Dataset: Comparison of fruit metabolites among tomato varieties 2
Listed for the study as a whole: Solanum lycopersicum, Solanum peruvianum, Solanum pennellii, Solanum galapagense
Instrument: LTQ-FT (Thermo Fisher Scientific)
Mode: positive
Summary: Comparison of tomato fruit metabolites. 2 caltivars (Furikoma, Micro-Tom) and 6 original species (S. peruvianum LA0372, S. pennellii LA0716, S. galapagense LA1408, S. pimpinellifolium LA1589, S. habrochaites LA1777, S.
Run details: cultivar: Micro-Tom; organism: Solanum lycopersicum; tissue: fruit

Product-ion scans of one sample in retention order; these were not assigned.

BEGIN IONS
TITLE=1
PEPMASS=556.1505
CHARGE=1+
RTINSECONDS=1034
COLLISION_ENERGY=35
273.078 999
284.111 26
315.013 14
393.867 120
417.106 18
434.854 173
END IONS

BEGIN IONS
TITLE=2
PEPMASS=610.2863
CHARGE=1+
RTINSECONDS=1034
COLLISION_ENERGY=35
195.099 140
196.126 72
236.173 69
237.238 33
365.240 63
366.239 136
368.286 60
369.217 87
397.253 431
398.242 990
435.488 33
436.183 54
437.119 119
448.229 502
449.238 999
578.312 391
592.311 41
593.230 32
END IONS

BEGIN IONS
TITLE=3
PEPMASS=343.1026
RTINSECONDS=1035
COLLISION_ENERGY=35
163.131 378
181.077 126
184.188 12
228.012 12
282.295 97
297.088 11
298.266 343
325.028 999
334.360 19
END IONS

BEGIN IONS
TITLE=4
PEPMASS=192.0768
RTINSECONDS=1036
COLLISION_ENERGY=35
160.085 999
END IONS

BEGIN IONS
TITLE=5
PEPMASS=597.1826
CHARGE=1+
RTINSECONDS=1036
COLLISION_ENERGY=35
194.943 27
273.059 365
297.156 23
315.124 120
339.035 68
381.124 62
385.048 33
398.450 22
399.054 62
417.109 480
434.907 999
459.100 138
476.940 41
525.026 93
560.470 36
561.188 115
578.507 90
579.216 94
END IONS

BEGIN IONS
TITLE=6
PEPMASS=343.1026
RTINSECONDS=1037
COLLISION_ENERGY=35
145.192 19
163.057 417
181.107 220
184.190 34
228.179 19
256.971 27
273.770 18
274.944 24
282.175 239
283.240 21
284.268 14
289.218 26
298.176 983
299.239 15
319.980 14
325.182 999
328.138 19
333.813 221
END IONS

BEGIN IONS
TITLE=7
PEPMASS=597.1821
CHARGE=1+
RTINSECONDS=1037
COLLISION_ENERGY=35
195.136 38
246.075 26
273.082 432
297.102 74
314.965 139
339.039 96
380.999 95
384.406 26
385.150 24
399.087 82
417.086 640
435.009 999
459.047 132
476.678 54
525.178 71
560.984 147
578.217 38
578.981 70
END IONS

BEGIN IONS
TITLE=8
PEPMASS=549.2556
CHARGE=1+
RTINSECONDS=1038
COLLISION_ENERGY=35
207.145 999
224.932 170
368.395 88
369.219 226
378.327 96
386.064 122
386.943 404
404.990 82
474.260 95
493.467 85
499.794 111
505.406 106
530.241 431
531.060 417
537.048 219
538.015 93
540.417 187
542.774 120
END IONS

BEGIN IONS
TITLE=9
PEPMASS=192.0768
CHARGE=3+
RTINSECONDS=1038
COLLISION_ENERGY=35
160.080 999
END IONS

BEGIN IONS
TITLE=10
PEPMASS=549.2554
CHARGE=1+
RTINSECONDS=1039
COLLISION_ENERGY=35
207.147 999
224.881 182
325.297 116
368.691 259
386.939 684
405.464 124
430.104 130
461.227 131
463.812 110
484.691 104
487.115 96
493.286 113
521.688 98
529.043 99
530.433 388
531.260 243
534.379 109
536.944 254
END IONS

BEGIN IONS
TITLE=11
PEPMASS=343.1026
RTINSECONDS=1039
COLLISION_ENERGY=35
163.151 140
181.046 999
185.114 48
235.859 43
238.045 55
274.864 196
280.230 52
283.232 73
296.115 72
297.010 250
298.294 284
299.366 48
305.253 49
324.402 167
325.093 776
326.112 53
328.247 60
333.980 292
END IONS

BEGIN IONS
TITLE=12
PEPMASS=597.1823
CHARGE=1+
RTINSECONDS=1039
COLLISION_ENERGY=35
195.077 48
219.065 72
273.096 478
315.275 120
331.172 39
339.049 67
381.033 58
384.230 44
399.058 124
417.029 527
434.998 999
459.029 104
468.082 52
476.849 64
524.930 85
560.896 145
578.496 78
579.192 74
END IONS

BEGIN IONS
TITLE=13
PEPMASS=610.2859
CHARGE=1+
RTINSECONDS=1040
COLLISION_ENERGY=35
195.071 132
196.062 57
236.125 53
237.221 39
365.264 54
366.167 127
368.302 68
369.206 74
397.224 400
398.251 999
435.321 28
436.149 49
437.231 129
448.227 428
449.333 899
578.277 327
592.264 52
593.299 27
END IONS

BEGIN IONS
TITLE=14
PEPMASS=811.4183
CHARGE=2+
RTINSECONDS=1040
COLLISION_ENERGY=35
666.352 206
680.234 493
680.998 147
722.781 142
728.110 76
736.765 999
737.469 295
788.461 224
793.302 63
794.010 101
995.590 42
1065.473 57
1066.470 62
1164.449 80
1165.503 222
1166.566 60
1221.475 46
1222.522 87
END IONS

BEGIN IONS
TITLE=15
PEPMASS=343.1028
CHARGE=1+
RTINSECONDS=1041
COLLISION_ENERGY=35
163.160 371
168.010 69
181.147 999
216.157 105
229.251 64
254.229 71
274.076 147
275.065 160
275.713 76
284.203 61
297.321 199
298.046 604
302.929 60
307.196 82
314.875 143
325.257 975
334.308 393
334.942 75
END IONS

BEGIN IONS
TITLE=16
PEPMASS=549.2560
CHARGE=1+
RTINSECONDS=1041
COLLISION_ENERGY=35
189.167 208
207.181 999
224.950 330
345.298 354
368.797 670
386.958 520
419.187 220
430.233 169
461.408 195
513.227 210
516.892 180
528.308 170
530.231 378
531.143 925
531.882 223
536.972 565
539.607 246
542.351 648
END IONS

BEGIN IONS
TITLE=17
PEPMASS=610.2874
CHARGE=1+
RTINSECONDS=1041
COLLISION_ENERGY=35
195.071 121
196.157 51
236.169 68
237.231 32
365.305 69
366.226 149
368.238 61
369.204 82
397.242 466
398.249 999
435.185 29
436.214 73
437.198 142
448.230 417
449.249 946
578.286 350
592.311 91
593.384 36
END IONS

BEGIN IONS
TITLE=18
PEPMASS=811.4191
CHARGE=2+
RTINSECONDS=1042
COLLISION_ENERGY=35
666.282 90
666.963 46
680.252 467
680.982 165
723.005 181
736.770 999
737.482 365
788.547 260
793.629 103
802.224 35
995.550 40
1065.412 45
1066.410 85
1164.484 64
1165.480 207
1166.551 60
1221.603 39
1222.566 77
END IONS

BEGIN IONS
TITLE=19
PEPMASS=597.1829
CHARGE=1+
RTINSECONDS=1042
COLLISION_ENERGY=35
218.996 257
273.167 328
315.041 88
339.032 109
385.237 131
417.096 647
434.005 90
434.952 999
459.135 218
468.178 196
493.050 101
504.400 104
535.111 102
553.289 539
560.448 210
561.204 197
578.718 368
579.462 146
END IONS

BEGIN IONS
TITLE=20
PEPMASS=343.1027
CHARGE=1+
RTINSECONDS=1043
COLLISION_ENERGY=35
163.079 366
181.145 999
229.043 115
261.007 72
268.881 153
271.159 205
275.062 364
278.992 70
280.313 79
295.153 59
296.921 201
298.073 239
298.960 256
315.334 99
321.126 110
325.250 705
326.150 336
333.962 283
END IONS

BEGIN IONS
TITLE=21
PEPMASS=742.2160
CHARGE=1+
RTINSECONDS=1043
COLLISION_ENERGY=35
233.113 39
273.175 54
308.080 999
341.065 56
450.938 95
452.148 18
470.134 153
505.201 12
580.056 931
612.931 43
667.244 15
706.180 12
723.811 30
724.453 12
END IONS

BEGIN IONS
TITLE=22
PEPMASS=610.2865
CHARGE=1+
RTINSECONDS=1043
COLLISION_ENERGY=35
195.164 122
196.130 41
236.119 69
237.145 41
365.237 56
366.382 104
368.189 48
369.272 122
397.245 474
398.245 999
435.181 37
436.281 73
437.147 85
448.197 503
449.196 988
578.289 381
592.318 82
593.322 46
END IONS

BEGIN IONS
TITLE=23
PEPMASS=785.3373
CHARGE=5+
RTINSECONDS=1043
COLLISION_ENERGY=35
713.670 81
715.128 71
716.873 105
717.550 97
720.705 999
740.261 50
743.788 52
773.432 54
834.479 42
851.477 97
891.640 49
896.683 47
900.083 107
900.753 601
924.824 53
929.131 153
929.831 80
941.480 50
END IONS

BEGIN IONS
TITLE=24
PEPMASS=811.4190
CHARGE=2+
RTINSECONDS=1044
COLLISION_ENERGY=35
666.461 145
679.750 120
680.510 493
722.982 163
728.322 45
736.791 999
737.492 340
788.318 110
789.057 98
793.545 86
802.102 64
1065.394 56
1066.488 94
1164.488 85
1165.474 167
1166.458 77
1222.513 77
1223.511 36
END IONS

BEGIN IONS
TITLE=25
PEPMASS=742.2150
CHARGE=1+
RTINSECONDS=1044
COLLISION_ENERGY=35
233.132 46
273.098 67
290.210 11
308.111 999
341.047 42
395.260 11
435.037 14
450.937 81
452.116 10
470.122 142
505.245 16
580.023 944
612.981 55
667.160 16
723.284 17
724.022 24
END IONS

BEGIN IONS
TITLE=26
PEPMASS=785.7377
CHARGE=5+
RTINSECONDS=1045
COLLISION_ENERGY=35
711.958 28
713.439 55
715.138 63
717.127 209
720.729 999
743.605 37
773.293 60
851.574 81
852.337 28
854.341 23
859.665 29
876.478 41
896.248 136
900.626 591
924.807 63
929.233 130
929.965 24
941.160 48
END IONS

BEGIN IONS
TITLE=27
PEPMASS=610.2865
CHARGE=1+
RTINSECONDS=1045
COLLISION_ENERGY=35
195.087 157
196.102 60
236.131 63
237.237 46
365.266 79
366.253 121
368.310 64
369.227 106
397.260 503
398.249 999
435.351 38
436.332 50
437.296 113
448.170 499
449.216 972
578.288 396
592.371 125
593.434 38
END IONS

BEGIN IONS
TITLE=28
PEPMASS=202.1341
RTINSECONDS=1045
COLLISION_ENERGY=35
85.097 17
122.153 35
124.142 61
125.120 22
130.065 36
132.031 23
142.155 205
150.194 43
158.925 68
160.119 464
165.976 12
167.091 999
173.951 51
175.100 40
184.200 88
185.078 62
193.161 16
END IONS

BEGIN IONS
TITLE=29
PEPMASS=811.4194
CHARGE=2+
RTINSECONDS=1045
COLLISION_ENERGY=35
666.246 125
680.393 551
722.478 49
723.137 90
728.096 64
736.380 159
737.051 999
788.340 150
789.032 53
793.719 106
802.179 34
994.641 38
1065.481 34
1066.530 87
1164.509 56
1165.520 144
1166.617 49
1222.510 72
END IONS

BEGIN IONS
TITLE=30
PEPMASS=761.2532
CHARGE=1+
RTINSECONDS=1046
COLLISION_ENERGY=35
401.310 36
461.149 154
479.009 171
485.068 64
499.469 42
515.224 70
527.106 243
545.158 242
563.039 999
581.123 955
598.890 967
613.444 36
623.256 34
640.810 71
665.877 44
689.401 104
725.144 99
742.909 410
END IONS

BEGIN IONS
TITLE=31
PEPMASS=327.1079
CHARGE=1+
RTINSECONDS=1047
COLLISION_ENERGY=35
163.057 192
164.074 122
165.124 310
175.057 155
177.083 98
215.058 71
221.216 76
233.082 113
239.168 96
245.289 90
251.021 999
270.063 105
271.130 75
281.029 90
283.303 103
284.021 271
309.164 499
318.128 115
END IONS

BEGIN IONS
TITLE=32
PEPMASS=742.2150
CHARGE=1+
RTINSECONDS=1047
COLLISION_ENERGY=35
233.102 26
273.169 79
289.950 14
308.147 999
341.074 40
395.255 13
434.948 13
451.006 71
470.152 155
505.001 20
579.957 988
580.606 11
612.885 38
667.182 14
724.051 27
END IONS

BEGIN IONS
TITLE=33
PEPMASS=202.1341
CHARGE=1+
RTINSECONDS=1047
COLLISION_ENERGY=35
79.077 19
85.062 20
97.001 21
107.118 22
122.054 43
124.128 73
130.112 17
132.134 51
150.157 73
156.152 32
160.136 370
167.063 999
174.044 72
175.030 31
178.779 10
184.107 65
185.033 92
193.107 11
END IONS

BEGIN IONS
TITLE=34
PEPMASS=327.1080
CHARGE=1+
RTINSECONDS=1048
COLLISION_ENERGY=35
163.157 109
165.143 314
175.057 163
177.119 89
215.051 120
221.143 159
229.224 72
233.084 90
239.194 61
250.910 999
268.873 71
270.293 96
281.125 121
283.169 198
284.174 282
299.197 63
305.189 66
309.160 570
END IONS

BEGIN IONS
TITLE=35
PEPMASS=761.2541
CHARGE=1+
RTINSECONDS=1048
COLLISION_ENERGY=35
383.171 53
419.235 49
431.126 83
449.125 47
461.129 301
478.997 185
497.282 113
514.700 64
527.247 201
545.050 111
563.110 999
581.007 962
598.948 691
614.527 51
641.613 69
712.882 44
725.102 97
742.990 334
END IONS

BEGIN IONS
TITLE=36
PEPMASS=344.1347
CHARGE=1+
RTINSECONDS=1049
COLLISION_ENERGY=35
119.120 12
147.047 708
165.032 999
180.067 101
182.071 74
308.866 166
327.282 23
END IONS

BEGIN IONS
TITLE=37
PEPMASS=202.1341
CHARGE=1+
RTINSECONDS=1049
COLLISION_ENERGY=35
96.117 20
101.965 14
113.148 13
115.081 16
132.017 34
138.099 41
142.151 115
146.097 11
150.136 53
156.163 72
166.145 77
167.126 999
174.098 107
175.043 90
184.054 81
185.171 48
193.177 28
END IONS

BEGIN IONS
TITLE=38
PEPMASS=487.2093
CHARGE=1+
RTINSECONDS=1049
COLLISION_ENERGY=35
143.186 73
144.126 924
161.147 999
325.195 35
341.144 14
END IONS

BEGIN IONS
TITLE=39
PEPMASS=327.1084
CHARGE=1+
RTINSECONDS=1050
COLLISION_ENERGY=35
99.137 81
133.109 333
163.083 118
165.097 223
174.915 131
177.109 72
215.029 141
229.220 63
233.076 75
237.078 48
250.904 999
270.047 80
271.155 103
281.180 77
283.199 142
284.163 150
297.100 52
309.195 734
END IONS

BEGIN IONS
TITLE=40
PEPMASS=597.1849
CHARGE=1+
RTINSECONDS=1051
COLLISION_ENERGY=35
195.095 30
273.116 430
274.287 26
297.213 50
315.151 84
339.151 73
369.084 20
380.965 52
385.260 32
399.015 47
417.018 541
433.418 29
434.860 999
459.093 28
525.019 27
561.061 45
578.045 18
579.052 63
END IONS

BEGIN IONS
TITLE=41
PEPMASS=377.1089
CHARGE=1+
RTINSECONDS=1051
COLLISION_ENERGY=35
127.034 27
129.130 565
213.102 59
231.082 90
308.034 313
308.977 999
341.150 264
358.941 23
END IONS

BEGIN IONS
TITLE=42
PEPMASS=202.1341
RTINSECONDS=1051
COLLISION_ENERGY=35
79.001 34
88.071 39
130.159 74
131.143 109
142.090 109
145.148 80
145.994 36
156.193 105
159.179 144
160.125 263
166.136 92
167.088 999
174.092 417
175.037 174
184.014 210
185.086 205
187.197 49
193.119 97
END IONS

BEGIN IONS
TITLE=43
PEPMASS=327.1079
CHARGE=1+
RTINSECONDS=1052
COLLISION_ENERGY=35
163.158 62
175.084 149
177.165 46
187.154 45
214.966 95
221.179 50
228.946 69
233.168 101
250.947 999
269.174 78
270.249 74
281.011 138
283.169 122
284.107 193
285.096 72
299.179 59
309.112 440
310.237 57
END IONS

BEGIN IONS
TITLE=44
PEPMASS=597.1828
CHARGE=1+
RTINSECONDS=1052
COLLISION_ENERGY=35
195.162 33
273.133 525
274.151 39
297.257 68
315.124 75
339.202 109
381.102 90
385.327 52
399.060 84
416.903 509
417.728 32
434.387 241
435.122 999
459.059 47
467.958 36
476.855 32
560.990 54
579.004 89
END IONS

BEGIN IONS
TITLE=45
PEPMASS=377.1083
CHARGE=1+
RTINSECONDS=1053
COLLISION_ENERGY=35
127.118 22
129.072 528
213.070 51
231.055 106
307.975 331
308.968 999
341.092 290
358.930 17
END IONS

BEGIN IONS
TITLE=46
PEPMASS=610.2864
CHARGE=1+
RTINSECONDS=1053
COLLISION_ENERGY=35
195.180 149
196.200 51
236.214 57
237.219 37
337.202 42
365.220 72
366.241 120
368.166 40
369.198 116
397.246 459
398.264 999
436.181 82
437.160 109
448.252 431
449.339 985
577.829 115
578.440 281
592.370 144
END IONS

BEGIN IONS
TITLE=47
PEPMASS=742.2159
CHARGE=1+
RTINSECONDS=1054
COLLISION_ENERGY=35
233.219 41
273.104 95
308.069 948
341.160 62
412.141 16
434.693 12
450.898 88
470.206 131
505.161 17
580.002 999
612.910 27
667.225 15
724.008 35
END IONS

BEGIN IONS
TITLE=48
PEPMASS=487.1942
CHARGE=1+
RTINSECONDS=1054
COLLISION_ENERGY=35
143.189 11
161.110 140
163.061 33
285.186 27
307.313 39
325.190 999
384.152 31
405.803 20
441.007 44
443.083 11
469.194 60
470.196 14
478.790 11
END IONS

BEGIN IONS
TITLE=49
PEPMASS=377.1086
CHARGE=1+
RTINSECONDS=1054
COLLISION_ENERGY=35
127.130 18
129.122 536
213.103 56
231.022 79
307.971 281
308.979 999
341.141 221
359.142 23
END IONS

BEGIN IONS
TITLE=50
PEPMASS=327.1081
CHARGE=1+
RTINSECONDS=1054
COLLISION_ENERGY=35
133.062 150
153.101 60
165.109 111
175.039 235
177.162 51
215.231 112
228.229 62
233.189 94
250.969 999
271.116 64
281.112 60
282.077 69
282.924 128
284.048 233
285.291 54
309.068 910
310.053 91
317.747 66
END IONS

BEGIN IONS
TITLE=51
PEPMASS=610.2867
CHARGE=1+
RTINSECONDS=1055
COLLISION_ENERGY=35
195.051 136
196.158 49
236.202 78
365.177 51
366.226 120
368.297 47
369.220 100
397.246 404
398.196 999
405.177 27
435.971 111
437.232 126
448.178 430
449.226 928
561.257 24
578.172 350
592.476 180
593.348 39
END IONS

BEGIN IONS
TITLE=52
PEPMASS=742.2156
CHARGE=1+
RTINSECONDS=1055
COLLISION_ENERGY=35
233.177 30
273.147 92
289.010 19
308.116 919
341.105 54
412.254 10
433.895 11
434.922 14
450.519 27
451.151 58
470.081 134
505.155 14
580.020 999
612.913 29
667.176 13
724.040 25
END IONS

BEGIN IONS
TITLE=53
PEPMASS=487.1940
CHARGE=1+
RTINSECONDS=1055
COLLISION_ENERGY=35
144.180 65
161.144 113
270.902 15
285.041 102
307.083 59
325.140 999
346.301 19
384.217 23
409.258 18
429.719 17
441.152 166
442.957 22
444.405 15
451.421 39
455.342 15
457.162 24
469.118 144
469.909 49
END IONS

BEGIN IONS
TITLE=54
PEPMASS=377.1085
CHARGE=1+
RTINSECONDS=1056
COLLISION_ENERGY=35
109.078 12
127.137 20
129.084 394
213.085 61
231.097 68
307.991 297
309.010 999
341.086 197
358.922 22
END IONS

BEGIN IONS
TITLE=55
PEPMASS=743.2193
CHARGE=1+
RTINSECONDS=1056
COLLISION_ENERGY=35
233.159 48
273.041 46
274.136 38
308.090 854
309.088 547
341.090 52
342.014 27
435.159 21
436.100 23
450.877 54
451.955 96
470.079 109
471.191 111
580.075 363
580.986 999
614.059 24
707.000 20
725.172 63
END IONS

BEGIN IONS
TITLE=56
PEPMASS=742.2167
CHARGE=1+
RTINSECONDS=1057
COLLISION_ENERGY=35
233.057 42
273.159 71
290.234 12
308.124 957
341.062 50
412.192 12
435.035 12
450.935 91
452.148 16
470.033 158
505.107 23
580.003 999
612.860 23
667.132 14
723.951 38
END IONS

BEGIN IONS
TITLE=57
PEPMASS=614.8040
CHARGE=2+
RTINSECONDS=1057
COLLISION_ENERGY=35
401.161 108
435.292 102
448.510 417
449.314 999
450.245 225
451.382 196
452.250 250
452.986 110
507.366 134
553.146 115
596.305 642
597.199 149
667.490 230
705.142 138
713.069 98
762.367 110
898.670 105
1026.582 137
END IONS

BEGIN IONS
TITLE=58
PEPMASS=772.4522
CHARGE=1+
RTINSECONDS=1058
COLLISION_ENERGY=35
592.428 162
754.415 999
END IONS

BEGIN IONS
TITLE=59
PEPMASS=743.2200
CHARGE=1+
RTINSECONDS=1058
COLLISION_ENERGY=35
233.096 39
234.142 30
273.191 65
274.150 39
308.147 918
309.132 527
341.155 46
342.188 31
413.087 16
450.990 44
451.986 86
470.054 85
471.176 117
580.132 294
581.095 999
614.060 28
693.430 18
725.132 47
END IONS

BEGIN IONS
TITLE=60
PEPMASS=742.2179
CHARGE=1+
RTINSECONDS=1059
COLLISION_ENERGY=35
215.035 12
233.216 33
273.157 95
290.253 10
308.160 999
341.109 52
412.102 22
434.133 15
450.946 91
470.134 132
505.174 16
580.005 947
613.108 27
667.279 16
724.045 47
END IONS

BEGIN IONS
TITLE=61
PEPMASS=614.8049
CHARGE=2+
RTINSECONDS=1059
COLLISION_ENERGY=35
290.127 96
308.035 94
371.012 134
398.135 127
400.453 105
433.727 212
448.160 554
449.201 907
450.318 298
451.988 525
453.106 125
594.202 162
596.365 999
597.350 77
735.422 121
751.025 122
857.411 91
1013.925 153
END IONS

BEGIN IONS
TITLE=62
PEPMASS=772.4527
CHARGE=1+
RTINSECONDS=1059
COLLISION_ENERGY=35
435.267 14
592.451 215
610.463 10
754.391 999
END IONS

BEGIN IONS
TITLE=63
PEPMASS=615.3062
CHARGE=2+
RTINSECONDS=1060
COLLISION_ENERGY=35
367.173 217
371.020 181
395.403 160
401.023 150
432.487 146
448.983 164
450.120 377
453.050 451
484.738 166
493.941 176
517.086 168
522.420 206
524.898 141
567.387 185
579.167 659
597.181 999
668.356 207
1014.317 148
END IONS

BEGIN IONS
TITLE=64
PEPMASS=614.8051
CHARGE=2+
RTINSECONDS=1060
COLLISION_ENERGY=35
272.193 49
290.022 66
434.542 54
448.041 167
449.366 790
450.372 77
452.220 446
467.120 87
477.674 49
493.016 65
496.183 60
501.352 49
533.799 70
568.524 73
587.420 69
594.372 195
596.362 999
597.335 91
END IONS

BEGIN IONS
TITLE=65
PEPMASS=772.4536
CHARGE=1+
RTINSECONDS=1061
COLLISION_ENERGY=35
592.437 216
754.358 999
END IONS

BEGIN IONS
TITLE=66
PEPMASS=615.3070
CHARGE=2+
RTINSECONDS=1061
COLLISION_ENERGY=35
309.074 94
341.593 99
357.115 134
367.306 138
370.278 145
396.981 116
403.248 128
434.227 599
449.158 321
453.328 321
500.173 95
524.754 346
541.024 149
579.228 674
595.506 234
596.954 999
713.329 99
724.510 290
END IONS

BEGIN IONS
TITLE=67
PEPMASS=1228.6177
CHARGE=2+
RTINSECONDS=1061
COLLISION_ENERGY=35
430.353 52
592.430 312
610.291 30
754.434 200
772.337 38
886.410 21
916.481 19
1048.502 320
1066.436 27
1078.562 31
1096.399 17
1210.473 999
END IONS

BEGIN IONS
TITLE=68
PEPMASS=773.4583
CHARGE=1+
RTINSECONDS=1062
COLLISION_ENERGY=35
592.422 63
593.419 176
754.535 207
755.423 999
END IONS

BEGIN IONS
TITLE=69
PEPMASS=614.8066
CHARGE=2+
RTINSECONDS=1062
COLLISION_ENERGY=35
275.287 70
357.273 71
387.297 52
402.581 49
432.455 130
434.440 126
448.222 357
449.250 391
452.297 109
453.330 91
492.970 73
553.763 44
556.070 50
560.690 41
570.147 98
596.373 999
773.933 60
987.505 63
END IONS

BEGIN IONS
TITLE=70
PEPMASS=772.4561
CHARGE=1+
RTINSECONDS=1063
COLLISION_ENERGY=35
435.171 13
592.373 205
754.406 999
END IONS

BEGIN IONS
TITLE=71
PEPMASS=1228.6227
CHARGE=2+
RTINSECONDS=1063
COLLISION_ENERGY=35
430.457 46
592.476 302
610.308 21
754.433 193
772.330 37
886.425 16
916.385 24
1048.434 300
1066.523 29
1078.410 35
1210.436 999
END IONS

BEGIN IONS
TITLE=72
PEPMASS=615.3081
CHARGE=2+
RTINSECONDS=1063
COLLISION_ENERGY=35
272.500 111
300.393 246
348.182 163
349.455 142
351.524 55
397.042 62
434.184 393
439.214 428
450.378 81
481.470 174
511.735 252
580.190 333
587.977 125
596.508 430
597.300 999
748.428 297
END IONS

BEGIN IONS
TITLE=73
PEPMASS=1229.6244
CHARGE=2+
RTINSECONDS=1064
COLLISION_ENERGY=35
430.385 45
431.500 20
592.410 204
593.424 172
610.372 17
754.495 122
755.545 105
772.409 15
773.433 20
886.493 14
917.470 20
1048.472 107
1049.473 250
1066.553 18
1067.482 18
1079.640 28
1210.476 325
1211.513 999
END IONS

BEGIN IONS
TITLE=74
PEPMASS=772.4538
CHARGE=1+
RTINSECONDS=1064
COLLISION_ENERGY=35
435.246 12
592.423 213
754.375 999
END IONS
